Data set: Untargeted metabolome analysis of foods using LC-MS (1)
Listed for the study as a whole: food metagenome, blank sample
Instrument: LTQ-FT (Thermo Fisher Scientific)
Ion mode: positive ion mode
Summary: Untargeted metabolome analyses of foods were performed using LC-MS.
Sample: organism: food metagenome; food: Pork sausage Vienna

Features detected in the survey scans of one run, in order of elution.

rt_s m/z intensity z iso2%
2415 730.036 4.6e5 3 -
2415 730.535 3.7e5 - -
2415 729.868 2.4e5 - -
2420 881.642 1.5e5 - -
2420 585.017 1.4e5 3 -
2420 734.870 1.1e5 - -
2426 732.862 2.1e5 - -
2443 829.789 2.1e5 - -
2443 830.123 1.3e5 - -
2459 954.427 1.4e5 - -
2470 689.097 3.0e5 - -
2470 688.844 2.0e5 - -
2481 358.197 9.4e4 1 -
2502 632.945 9.3e4 - -
2541 1012.856 2.6e5 3 -
2546 1056.539 1.4e5 - -
2546 993.850 9.2e4 3 -
2552 925.468 1.3e5 - -
2569 708.562 9.3e4 - -
2591 965.173 2.9e5 - -
2591 965.506 2.3e5 - -
2591 965.839 1.2e5 - -
2608 260.185 1.9e5 - -
2654 820.598 2.8e5 - -
2654 820.398 2.3e5 - -
2654 820.799 2.3e5 - -
2654 684.001 1.9e5 3 -
2654 683.833 1.5e5 3 -
2654 821.001 1.5e5 - -
2654 820.196 1.2e5 - -
2659 1056.535 9.8e4 - -
2674 630.359 4.3e5 2 -
2678 904.484 1.0e5 2 -
2678 603.325 9.7e4 3 -
2785 807.889 5.1e5 2 -
2853 881.495 9.5e4 - -
2896 549.160 1.0e5 1 -
2945 361.139 1.4e5 1 -
3079 281.186 9.2e5 1 1
3093 890.454 1.6e5 2 -
3105 946.487 1.7e5 2 -
3216 785.280 1.4e5 1 13
3230 933.276 9.6e4 - -
3240 785.280 9.8e4 1 -
3268 662.236 1.7e5 1 -
3283 811.894 1.2e5 2 -
3301 664.252 1.7e5 1 -
3348 314.138 1.5e6 1 3
3348 627.269 1.2e6 1 10
3348 649.251 1.3e5 1 9
3348 427.197 1.1e5 1 -
3397 739.274 1.1e5 1 -
3404 344.149 1.6e5 1 -
3457 739.274 9.8e4 1 -
3587 524.370 2.1e5 1 6
3634 466.197 1.7e5 1 -
3647 274.143 9.9e4 1 -
3711 624.395 9.4e4 1 -
3721 466.197 1.9e5 1 -
3721 386.253 1.3e5 1 -
3725 438.248 9.9e4 1 -
3753 262.143 2.0e5 1 -
3753 523.279 1.0e5 1 -
4007 290.175 2.0e5 1 -
4036 258.148 2.2e5 1 -
4036 515.289 1.0e5 1 -
4040 436.232 1.0e5 1 -
4052 631.275 2.0e5 1 8
4069 318.300 9.3e4 1 -
4087 583.323 3.1e5 - -
4105 583.254 8.4e6 2 -
4105 1165.506 9.5e5 1 34
4105 874.377 2.7e5 2 -
4105 870.406 1.6e5 1 -
4105 1201.486 1.4e5 1 63
4105 1183.581 1.3e5 1 -
4105 726.830 1.2e5 2 -
4105 500.304 9.4e4 1 -
4109 288.159 6.8e5 1 -
4109 575.311 2.7e5 1 10
4109 883.419 1.4e5 2 -
4109 582.248 9.6e4 - -
4135 601.333 8.2e5 1 7
4138 583.323 4.2e5 1 -
4148 631.275 1.4e5 1 8
4174 440.336 1.3e5 1 -
4218 300.289 5.6e5 1 3
4247 631.275 3.1e5 1 -
4251 583.254 1.2e7 2 -
4251 1165.506 6.7e5 1 32
4251 607.266 1.4e5 2 -
4251 883.418 9.8e4 2 -
4283 416.336 1.2e5 1 -
4331 500.239 3.8e5 1 6
4331 387.181 2.9e5 1 -
4331 404.206 2.1e5 1 -
4331 790.379 1.7e5 1 -
4336 583.254 1.0e7 2 -
4336 1165.507 5.6e5 1 32
4340 274.144 3.8e5 1 -
4340 372.310 1.0e5 1 -
4375 595.253 1.4e5 1 -
4381 260.128 1.7e5 1 -
4384 512.205 2.1e5 1 -
4388 253.085 1.2e7 1 1
4388 505.163 2.7e6 1 7
4393 962.241 1.0e5 - -
4393 964.827 9.7e4 - -
4393 562.949 9.3e4 - -
4393 750.203 9.3e4 - -
4398 524.205 1.5e6 1 7
4398 442.352 1.2e5 - -
4402 543.248 3.5e6 1 9
4406 272.128 4.7e6 1 2
4406 565.229 5.6e5 1 -
4406 836.349 5.1e5 1 -
4406 385.186 3.4e5 1 -
4406 656.306 1.4e5 - -
4408 478.196 1.4e5 1 -
4451 631.275 9.2e4 1 -
4461 216.138 2.2e5 1 -
4515 332.185 3.0e5 1 -
4515 276.159 1.1e5 1 -
4515 445.244 9.8e4 1 -
4535 500.276 1.3e5 1 -
4549 448.341 2.3e5 1 -
4552 547.279 1.3e5 1 8
4555 274.143 5.8e5 1 2
4563 424.341 7.6e5 1 5
4597 611.249 9.5e4 1 9
4605 518.249 1.3e5 1 -
4622 599.248 2.2e5 1 10
4635 605.236 9.3e4 - -
4639 583.254 4.1e6 1 9
4639 583.756 2.2e5 - -
4648 870.404 1.1e5 1 -
4659 401.217 2.9e5 1 -
4663 288.159 1.0e7 1 2
4663 575.310 5.1e6 1 8
4663 597.292 4.0e5 1 -
4663 310.141 1.0e5 - -
4677 684.313 2.5e5 1 11
4677 444.367 1.1e5 1 -
4681 631.275 1.2e5 1 -
4685 315.253 1.1e5 1 -
4687 771.333 9.8e5 1 12
4687 397.161 2.1e5 1 -
4687 392.206 2.0e5 1 -
4687 766.378 1.9e5 1 -
4687 195.101 1.6e5 - -
4703 682.297 1.1e5 - -
4718 880.400 2.7e5 - -
4722 593.261 1.8e6 - -
4722 400.342 1.1e6 1 -
4722 733.824 7.8e5 - -
4722 609.236 2.9e5 - -
4722 1120.600 2.3e5 - -
4722 560.756 1.5e5 - -
4725 399.202 8.2e5 1 -
4725 562.948 3.6e5 - -
4725 598.242 3.3e5 2 -
4725 349.152 2.1e5 - -
4728 571.279 1.3e8 1 9
4728 964.827 4.9e5 - -
4728 962.243 4.6e5 - -
4728 614.739 3.8e5 - -
4728 750.202 3.7e5 - -
4728 560.317 3.3e5 - -
4728 673.216 2.5e5 - -
4728 946.312 2.4e5 - -
4728 201.054 2.3e5 - -
4728 519.209 1.7e5 - -
4728 571.037 1.7e5 - -
4728 286.197 1.5e5 - -
4728 571.494 1.4e5 - -
4728 286.111 1.4e5 - -
4728 571.554 1.4e5 - -
4728 286.059 1.3e5 - -
4728 286.182 1.3e5 - -
4728 286.074 1.1e5 - -
4728 286.227 9.4e4 - -
4731 286.143 6.9e7 1 2
4731 732.820 1.6e6 2 -
4731 571.185 5.2e5 - -
4731 875.385 4.8e5 2 -
4731 561.191 3.5e5 - -
4731 959.670 3.3e5 - -
4731 734.322 3.1e5 - -
4731 612.648 3.1e5 - -
4731 563.833 2.7e5 - -
4731 483.072 1.8e5 - -
4731 571.524 1.7e5 - -
4731 571.071 1.1e5 - -
4735 590.252 4.0e5 2 -
4735 684.337 2.3e5 - -
4735 286.083 9.8e4 - -
4738 615.268 3.7e5 - -
4740 878.396 1.4e6 1 -
4740 594.264 6.4e5 - -
4740 283.206 1.2e5 - -
4743 787.426 9.1e5 1 -
4743 562.072 1.0e5 - -
4749 502.292 1.8e6 1 -
4753 979.574 2.7e5 - -
4758 478.292 1.6e6 1 4
4758 585.295 5.5e5 1 -
4758 300.159 3.7e5 1 -
4758 955.576 1.7e5 - -
4779 583.279 1.1e6 1 -
4779 605.261 1.2e5 1 -
4788 298.143 2.1e6 1 -
4788 595.279 1.1e6 1 9
4788 411.202 1.6e5 1 -
4788 617.261 1.4e5 1 -
4788 914.396 1.3e5 1 -
4792 526.292 1.7e5 - -
4805 426.357 6.7e5 1 4
4819 502.292 4.5e6 1 5
4819 1003.576 7.6e5 1 18
4819 414.357 9.2e4 1 -
4830 518.324 1.0e5 1 -
4834 979.575 1.6e5 1 -
4846 478.292 3.6e6 1 5
4846 955.576 6.4e5 1 16
4865 298.143 2.4e5 1 -
4865 300.159 9.8e4 1 -
4865 583.281 9.6e4 1 24
4873 599.310 9.3e4 1 -
4881 302.174 1.5e6 1 3
4881 603.342 5.0e5 1 9
4881 528.307 2.4e5 1 -
4881 415.233 1.9e5 1 -
4881 587.311 1.6e5 1 10
4897 452.373 4.8e5 1 5
4934 359.185 1.5e5 1 -
4957 528.307 5.5e5 1 5
4978 504.308 1.6e5 1 5
4994 544.339 2.5e5 1 6
4997 317.268 1.5e5 1 -
5005 360.216 1.0e5 1 -
5013 494.324 1.2e5 1 -
5021 522.282 1.0e5 - -
5025 654.351 1.2e5 1 -
5029 646.295 1.8e5 - -
5029 656.367 1.5e5 1 -
5033 625.325 5.5e6 1 -
5037 647.307 4.5e5 1 -
5037 750.202 9.6e4 - -
5041 314.174 1.1e7 1 2
5041 627.341 5.9e6 1 10
5041 427.233 4.1e5 1 -
5041 649.323 3.3e5 1 -
5041 752.338 2.0e5 1 -
5041 345.217 1.1e5 - -
5045 754.355 2.1e5 1 -
5045 732.370 1.6e5 - -
5045 724.343 1.3e5 - -
5056 571.279 2.0e5 1 -
5061 462.297 5.2e5 1 -
5061 882.430 2.7e5 1 21
5065 773.448 3.6e5 1 15
5065 375.167 1.4e5 - -
5065 614.737 9.8e4 - -
5068 623.310 2.3e7 1 -
5068 312.159 2.3e7 1 2
5068 639.305 3.0e5 - -
5068 504.308 2.5e5 1 -
5068 843.091 1.4e5 - -
5068 894.425 1.2e5 1 -
5068 964.819 1.2e5 - -
5068 517.715 1.1e5 - -
5068 962.240 1.0e5 - -
5072 520.339 4.9e5 1 -
5072 425.218 4.1e5 1 -
5072 797.858 2.2e5 2 -
5072 227.070 2.0e5 - -
5072 815.459 1.4e5 - -
5072 562.950 1.2e5 - -
5072 747.086 9.4e4 - -
5075 661.266 1.9e5 1 -
5079 645.292 1.3e6 1 -
5079 560.321 1.0e5 - -
5079 612.643 9.9e4 - -
5085 956.444 1.7e6 1 21
5085 736.369 2.7e5 1 -
5085 314.177 1.6e5 - -
5088 428.373 2.3e6 1 5
5108 544.339 1.0e6 1 6
5108 528.308 1.3e5 1 -
5113 504.308 1.7e5 1 -
5122 571.279 6.5e5 1 7
5122 684.338 2.0e5 1 13
5133 637.326 2.6e5 1 -
5133 313.237 1.0e5 1 -
5142 326.174 1.9e6 1 2
5142 454.388 1.1e6 1 5
5142 651.342 9.0e5 1 -
5142 454.292 5.0e5 1 -
5142 557.264 1.8e5 1 11
5142 439.233 1.5e5 1 -
5151 597.269 3.2e5 1 -
5163 571.279 1.9e5 1 -
5167 328.190 1.6e6 1 3
5167 655.373 2.5e5 1 -
5175 520.339 4.0e6 1 6
5175 643.373 1.0e6 1 11
5175 546.281 1.2e5 1 -
5179 1039.671 7.5e5 1 18
5179 480.308 3.7e5 1 -
5179 273.242 2.4e5 1 -
5179 999.638 1.8e5 1 -
5183 653.355 2.3e5 1 -
5183 327.159 1.4e5 1 -
5183 347.232 1.2e5 - -
5186 316.190 1.2e7 1 3
5186 631.372 8.2e6 1 10
5186 429.249 4.0e5 1 -
5186 255.232 1.4e5 - -
5194 686.367 2.2e5 1 -
5194 746.387 1.7e5 1 -
5194 768.371 1.6e5 1 -
5197 448.232 2.9e5 1 -
5197 878.430 2.6e5 1 -
5197 557.264 1.8e5 1 -
5197 371.185 1.8e5 1 -
5197 462.248 1.5e5 1 -
5197 453.188 1.4e5 1 -
5197 1063.675 1.2e5 - -
5201 544.265 3.6e5 1 -
5201 883.385 2.9e5 1 -
5222 544.339 1.2e6 1 6
5222 530.323 4.2e5 1 -
5226 480.404 9.4e5 1 6
5230 522.282 3.4e5 1 4
5234 222.185 3.5e5 1 -
5238 279.231 1.1e5 1 -
5242 571.279 5.2e5 1 10
5242 602.321 1.7e5 1 -
5242 684.337 1.4e5 1 -
5246 224.200 1.9e6 1 1
5246 447.394 6.8e5 1 -
5281 330.206 4.1e5 1 3
5285 328.190 6.6e5 1 -
5285 583.280 4.4e5 1 9
5285 655.373 1.4e5 1 -
5290 597.295 1.3e6 1 9
5290 571.279 5.2e5 1 8
5290 299.151 2.2e5 2 -
5290 684.338 1.9e5 1 10
5294 710.353 1.7e5 1 -
5294 1076.595 1.1e5 1 33
5298 959.602 1.2e5 1 -
5303 480.308 1.2e6 1 5
5307 999.641 2.1e5 1 24
5311 696.338 1.3e5 1 14
5316 530.323 9.4e5 1 5
5321 1049.655 1.7e5 1 20
5325 271.227 9.8e4 1 -
5334 571.279 9.6e5 1 9
5334 684.339 2.5e5 1 9
5334 633.398 1.0e5 1 -
5338 1039.671 1.3e6 1 20
5342 520.339 5.5e6 1 6
5342 255.232 1.2e5 1 -
5342 273.242 1.0e5 - -
5351 597.295 8.1e5 1 9
5351 710.353 3.2e5 1 12
5356 1116.628 3.0e5 1 30
5356 432.191 1.1e5 1 -
5356 342.206 1.0e5 - -
5368 299.258 1.1e6 1 3
5368 281.247 3.8e5 1 -
5373 332.221 7.1e5 1 -
5377 571.279 3.9e5 1 9
5389 340.190 4.7e6 1 3
5389 679.372 2.6e6 1 12
5389 701.354 1.4e5 1 -
5393 453.249 1.8e5 1 -
5393 742.393 1.2e5 1 -
5396 420.238 1.2e5 1 -
5396 583.280 1.1e5 1 -
5396 516.270 9.5e4 - -
5404 669.388 3.9e5 1 -
5404 957.629 9.7e4 1 -
5416 330.206 2.7e6 1 2
5416 659.404 7.7e5 1 10
5420 443.265 1.6e5 1 -
5420 767.494 1.5e5 1 -
5427 438.297 7.1e6 1 4
5427 875.586 1.8e6 1 15
5427 1312.881 2.1e5 1 35
5446 456.404 1.8e6 1 5
5446 684.338 6.2e5 1 13
5446 1008.569 5.5e5 1 20
5446 602.322 1.0e5 1 -
5449 571.279 4.3e6 1 8
5449 1141.553 5.7e5 1 29
5449 1163.537 1.5e5 1 28
5453 593.261 1.7e5 1 -
5456 297.242 2.8e5 1 -
